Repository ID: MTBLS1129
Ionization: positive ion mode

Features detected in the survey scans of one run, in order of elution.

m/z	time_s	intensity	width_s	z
215.092	4	8.4e3	3	-
232.927	5	7.4e3	4	-
279.092	7	7.6e3	3	-
272.929	7	5.6e3	2	-
273.955	8	1.4e4	1	-
215.089	9	8.2e3	8	-
232.924	9	6.2e3	3	-
279.089	10	8.0e3	2	-
220.023	10	6.8e3	3	-
231.904	11	6.9e3	8	-
273.951	11	1.5e4	5	-
215.092	14	7.8e3	3	-
272.933	14	6.2e3	8	-
220.020	15	6.9e3	6	-
177.950	15	7.9e3	13	-
279.092	15	7.1e3	3	-
232.927	15	6.6e3	4	-
231.907	16	6.6e3	4	-
265.143	16	4.4e4	2	-
295.117	16	2.1e4	2	1
293.115	16	5.7e3	3	-
289.926	16	5.6e3	10	-
204.223	16	2.5e4	2	-
290.944	16	9.4e3	16	-
112.109	17	4.8e4	3	1
146.163	17	4.2e4	2	1
273.951	17	1.7e4	3	-
305.148	18	1.6e4	1	1
215.221	18	6.4e3	2	-
260.007	18	5.0e4	2	1
187.054	18	2.9e4	2	-
245.231	18	2.1e4	2	1
259.140	18	1.1e4	3	-
145.003	18	9.2e3	2	-
199.609	18	8.2e3	2	2
168.022	18	8.1e3	2	-
171.099	18	6.3e3	2	-
159.557	18	5.5e3	2	-
151.033	18	3.4e4	2	-
82.012	18	3.2e4	2	-
257.975	18	3.1e4	2	-
239.966	18	2.8e4	2	1
198.938	18	2.6e4	2	-
301.034	18	2.2e4	1	-
169.043	18	2.2e4	1	-
255.938	18	1.9e4	1	-
146.027	18	1.6e4	2	-
95.057	18	1.5e4	2	-
126.995	18	1.2e4	2	-
323.090	18	9.8e3	2	1
168.562	18	8.0e3	2	-
300.072	18	7.8e3	1	-
341.099	18	7.8e3	2	-
244.997	18	6.7e3	1	-
98.958	18	6.6e3	2	-
73.529	18	6.0e3	2	-
109.073	19	1.5e4	2	-
126.100	19	1.2e4	2	-
342.099	19	6.1e3	1	-
84.078	19	3.8e4	1	-
404.993	19	4.4e4	1	-
420.968	19	3.1e4	1	-
489.117	19	2.0e4	1	-
169.093	19	1.9e4	1	-
337.006	19	1.5e4	1	-
188.174	19	1.2e4	2	-
472.980	19	1.0e4	1	-
578.937	20	4.6e4	1	-
320.867	20	3.9e4	1	-
443.124	20	3.3e4	1	-
304.893	20	3.0e4	2	-
494.977	20	3.0e4	1	-
327.050	20	2.4e4	2	-
336.842	20	2.3e4	2	-
291.010	20	2.2e4	2	-
546.990	20	1.8e4	1	-
200.039	20	1.7e4	2	-
189.157	20	1.4e4	1	-
426.987	20	1.3e4	1	-
646.926	20	1.3e4	2	-
456.843	20	1.1e4	1	-
630.945	20	1.0e4	2	-
436.944	20	9.5e3	1	-
375.136	20	9.2e3	1	-
322.865	20	8.8e3	1	-
714.910	20	8.7e3	1	-
178.055	20	7.9e3	2	-
572.918	20	6.1e3	1	-
394.874	20	6.3e4	1	-
242.923	20	6.2e4	1	-
426.821	20	5.0e4	1	-
290.846	20	4.4e4	1	-
562.798	20	3.8e4	1	-
510.784	20	3.7e4	1	-
219.080	20	3.5e4	2	-
342.858	20	2.9e4	1	-
630.788	20	2.9e4	1	-
594.912	20	2.9e4	1	-
614.811	20	2.6e4	1	-
698.773	20	2.2e4	1	-
480.835	20	2.2e4	1	-
530.848	20	2.0e4	1	-
378.899	20	2.0e4	1	-
124.919	20	1.9e4	1	-
326.885	20	1.9e4	1	-
358.832	20	1.9e4	1	-
578.772	20	1.7e4	1	-
526.922	20	1.5e4	1	-
714.749	20	1.5e4	1	-
766.763	20	1.5e4	1	-
782.735	20	1.4e4	1	-
428.819	20	1.4e4	1	-
371.029	20	1.4e4	2	-
226.948	20	1.3e4	1	-
512.784	20	1.2e4	1	-
292.844	20	1.2e4	1	-
367.963	20	1.2e4	1	-
106.948	20	1.2e4	1	-
376.970	20	9.3e3	2	-
351.986	20	7.6e3	1	-
538.953	20	7.0e3	1	-
387.004	20	2.3e4	1	-
197.098	20	1.0e4	2	-
179.087	20	7.8e3	2	-
201.930	21	6.4e4	2	-
239.918	21	4.6e4	1	-
213.071	21	2.4e4	2	-
196.875	21	2.3e4	1	-
212.850	21	1.9e4	1	-
203.928	21	1.1e4	1	-
180.900	21	1.0e4	2	-
196.046	21	8.5e3	1	-
364.903	21	2.0e4	2	-
162.954	21	1.2e4	2	-
399.147	21	1.2e4	3	-
156.075	21	5.2e4	1	-
110.069	21	4.6e4	1	-
158.089	21	4.0e4	1	-
332.955	21	2.7e4	1	-
169.983	21	2.4e4	2	-
137.068	21	2.3e4	2	-
185.956	21	2.3e4	2	-
369.023	21	2.2e4	2	-
353.049	21	1.5e4	1	-
189.131	21	1.4e4	1	-
479.954	21	1.4e4	1	-
290.145	21	1.1e4	2	-
157.104	21	7.4e3	2	-
384.998	21	7.3e3	1	-
333.178	21	6.4e3	2	-
152.029	21	6.0e3	2	-
151.046	21	5.4e3	2	-
348.930	22	2.3e4	2	-
367.136	22	1.8e4	1	-
124.997	22	1.7e4	1	-
320.972	22	1.0e4	3	-
241.029	22	1.0e4	2	-
467.968	22	9.0e3	2	-
413.999	22	7.9e3	2	-
238.042	22	7.8e3	2	-
331.069	22	6.1e3	2	-
159.074	22	5.3e4	1	-
489.114	22	4.4e4	2	1
283.017	22	3.7e4	2	-
84.042	22	3.3e4	2	-
219.044	22	3.3e4	3	-
126.019	22	2.3e4	2	-
298.991	22	2.0e4	2	-
511.096	22	2.0e4	2	-
102.052	22	1.3e4	1	-
304.162	22	6.8e3	2	-
253.007	22	6.8e3	2	-
336.945	22	5.4e3	3	-
381.078	22	5.1e4	2	-
284.078	22	8.0e3	2	-
340.017	22	7.5e3	3	-
362.005	22	5.3e3	2	-
114.063	22	1.8e4	2	-
129.063	22	1.6e4	2	-
112.997	22	1.4e4	2	-
370.068	22	8.3e3	2	-
730.237	22	6.9e3	2	1
310.113	22	6.0e3	2	-
366.104	22	5.7e3	2	-
449.077	23	6.3e4	2	1
133.076	23	5.8e4	2	-
527.159	23	5.8e4	2	-
543.134	23	4.8e4	2	1
332.093	23	2.4e4	2	-
348.066	23	2.2e4	2	-
274.090	23	2.1e4	2	-
171.147	23	1.5e4	2	-
132.343	23	1.3e4	1	-
487.029	23	1.2e4	2	-
138.052	23	8.0e3	3	-
261.100	23	5.9e3	2	-
503.005	23	5.8e3	2	-
298.051	23	2.4e4	2	-
228.975	23	1.5e4	2	-
308.091	23	8.7e3	2	-
568.184	23	7.8e3	2	-
427.306	23	7.6e3	1	-
584.162	23	5.5e3	2	1
205.077	23	5.3e3	1	-
247.041	23	5.1e4	3	1
689.213	23	3.4e4	2	1
102.089	23	3.2e4	1	-
705.189	23	2.8e4	2	1
264.115	23	1.9e4	3	-
244.078	23	1.5e4	2	-
317.192	23	1.1e4	2	-
329.192	23	6.4e3	3	-
361.182	24	2.5e4	2	-
517.263	24	1.8e4	1	1
263.015	24	1.4e4	3	-
345.212	24	1.4e4	2	-
461.271	24	1.3e4	1	-
346.040	24	1.1e4	2	-
194.046	24	1.1e4	2	-
324.056	24	1.1e4	1	-
363.185	24	1.1e4	2	-
343.210	24	1.1e4	1	-
371.056	24	1.0e4	2	-
362.012	24	1.0e4	2	-
484.118	24	9.8e3	2	-
374.211	24	8.7e3	2	-
88.018	24	8.3e3	2	-
369.246	24	8.0e3	3	1
276.116	24	7.4e3	1	-
851.262	24	7.4e3	2	1
546.298	24	6.9e3	1	-
330.058	24	6.4e3	2	-
386.238	24	6.0e3	2	-
867.239	24	5.3e3	2	1
188.126	24	2.1e4	1	-
112.048	24	2.1e4	2	-
277.100	24	1.9e4	2	-
136.059	24	1.8e4	2	-
176.036	24	1.3e4	1	-
152.054	24	7.6e3	2	-
275.933	24	7.1e3	4	-
238.036	24	7.0e3	2	-
187.105	24	6.5e3	2	-
125.068	24	6.1e3	2	-
282.116	24	5.5e3	3	-
192.157	24	1.3e4	1	-
172.129	24	6.3e3	2	-
282.119	24	5.5e3	2	-
145.046	25	6.6e3	2	-
265.020	25	1.2e4	8	-
161.977	25	1.0e4	8	-
296.063	25	9.4e3	4	-
279.092	25	6.7e3	3	-
136.929	26	2.9e4	9	-
204.993	26	9.6e3	7	-
193.928	26	8.9e3	7	-
195.966	27	2.2e4	9	-
270.949	27	1.1e4	4	-
113.032	28	1.1e4	5	-
172.973	28	7.7e3	6	-
128.949	28	1.7e4	8	-
218.980	28	1.4e4	7	1
232.010	29	5.6e3	4	-
169.034	29	5.6e3	4	-
113.961	29	2.0e4	7	-
218.148	30	5.3e3	6	-
110.007	30	2.2e4	7	-
156.039	30	7.7e3	5	-
142.974	31	6.7e3	7	-
136.060	31	1.1e4	2	-
152.054	31	1.0e4	2	-
316.052	31	4.4e4	2	-
88.950	31	3.0e4	1	-
140.999	31	2.4e4	1	-
77.037	31	2.1e4	2	-
88.020	31	1.5e4	1	-
273.953	31	1.5e4	2	-
280.092	31	1.2e4	2	-
131.091	31	6.6e3	2	-
167.013	32	5.8e3	2	-
247.041	32	1.1e4	3	-
434.117	32	5.3e3	2	-
196.986	32	2.4e4	2	-
186.112	32	1.8e4	2	-
192.009	32	1.2e4	1	-
189.124	32	1.1e4	2	-
210.017	32	9.2e3	2	-
150.981	32	7.1e3	1	-
146.028	32	6.8e3	2	-
112.050	33	3.3e4	2	-
361.185	33	2.6e4	1	1
327.068	33	2.1e4	2	-
371.111	33	1.2e4	1	-
139.051	33	1.1e4	1	-
259.137	33	8.6e3	2	-
368.991	33	8.1e3	2	-
346.037	33	7.3e3	2	-
331.044	33	7.2e3	1	-
172.133	33	5.8e3	1	-
362.008	33	5.4e3	4	-
124.040	33	2.2e4	2	-
192.159	33	1.5e4	1	-
324.059	33	1.4e4	2	-
262.130	33	1.4e4	2	-
110.012	33	3.7e4	2	-
170.013	33	2.9e4	3	1
110.976	33	2.8e4	3	-
128.986	33	2.4e4	2	-
236.070	33	1.9e4	11	-
309.049	33	1.9e4	3	-
98.985	33	1.0e4	3	-
260.047	33	5.9e3	2	-
201.007	34	3.6e4	2	-
113.964	34	3.4e4	28	1
237.030	34	3.3e4	2	-
152.003	34	3.2e4	3	1
188.024	34	2.6e4	3	-
136.024	34	2.0e4	3	-
119.020	34	1.9e4	2	-
297.014	34	1.7e4	2	-
252.988	34	1.2e4	2	-
173.012	34	8.9e3	2	-
154.034	34	7.9e3	3	-
315.023	34	6.8e3	2	-
393.003	34	6.7e3	3	-
346.996	34	1.9e4	3	-
145.050	34	1.1e4	2	-
204.383	34	9.8e3	1	-
316.986	34	7.1e3	3	-
191.981	34	5.3e3	2	-
134.119	34	4.0e4	2	-
302.970	34	8.9e3	4	-
158.506	34	7.1e3	3	-
96.045	34	8.2e3	2	-
135.028	35	7.7e3	2	-
337.054	35	6.5e3	2	-
265.026	35	3.1e4	2	-
265.023	35	2.8e4	5	1
324.045	35	1.9e4	2	1
308.090	35	1.9e4	3	-
300.010	35	5.7e3	2	-
295.063	36	1.4e4	3	-
236.970	36	9.6e3	2	-
401.060	36	7.0e3	2	-
110.035	36	4.1e4	2	-
137.898	36	3.2e4	1	-
357.036	36	3.0e4	2	-
193.003	36	2.8e4	3	-
205.021	36	2.7e4	3	1
272.967	36	2.7e4	3	-
374.026	36	2.5e4	2	1
237.989	36	2.3e4	3	-
409.002	36	2.2e4	2	1
311.031	36	2.2e4	2	1
247.141	36	1.4e4	3	-
156.020	36	1.4e4	2	2
120.019	36	1.1e4	3	-
138.668	36	8.3e3	1	-
94.040	36	7.2e3	3	-
288.028	36	6.4e3	2	-
341.057	36	5.6e3	2	1
88.001	36	5.5e3	3	-
117.520	36	1.1e4	3	-
108.513	36	8.8e3	3	-
239.009	37	6.6e3	3	-
258.943	37	6.4e3	3	-
166.071	38	6.2e3	3	-
404.017	38	6.7e3	4	-
347.024	38	5.9e3	3	-
110.008	39	2.3e4	3	-
128.951	39	1.9e4	210	-
229.155	39	1.3e4	3	1
282.119	40	5.5e4	3	1
150.077	40	1.9e4	3	-
405.207	40	1.1e4	3	1
250.025	41	1.0e4	2	-
288.962	41	8.9e3	3	-
236.992	41	5.6e4	3	1
136.014	41	5.1e4	3	-
320.029	41	1.1e4	2	-
158.154	41	8.6e3	3	-
273.041	41	8.4e3	4	-
172.015	41	7.7e3	3	-
278.020	41	7.4e3	3	-
125.516	41	7.2e3	3	-
181.021	41	5.5e3	3	-
130.050	41	3.8e4	3	-
110.035	41	2.8e4	2	-
232.013	41	1.3e4	3	-
241.156	41	1.0e4	2	1
343.023	41	1.0e4	2	-
269.529	41	9.0e3	3	-
273.038	41	8.5e3	3	-
167.997	41	7.0e3	3	-
84.044	41	6.5e3	3	-
227.035	41	6.0e3	2	-
366.036	41	5.7e3	3	1
209.020	41	5.6e3	3	-
290.133	42	5.5e3	4	-
281.086	43	5.3e3	3	-
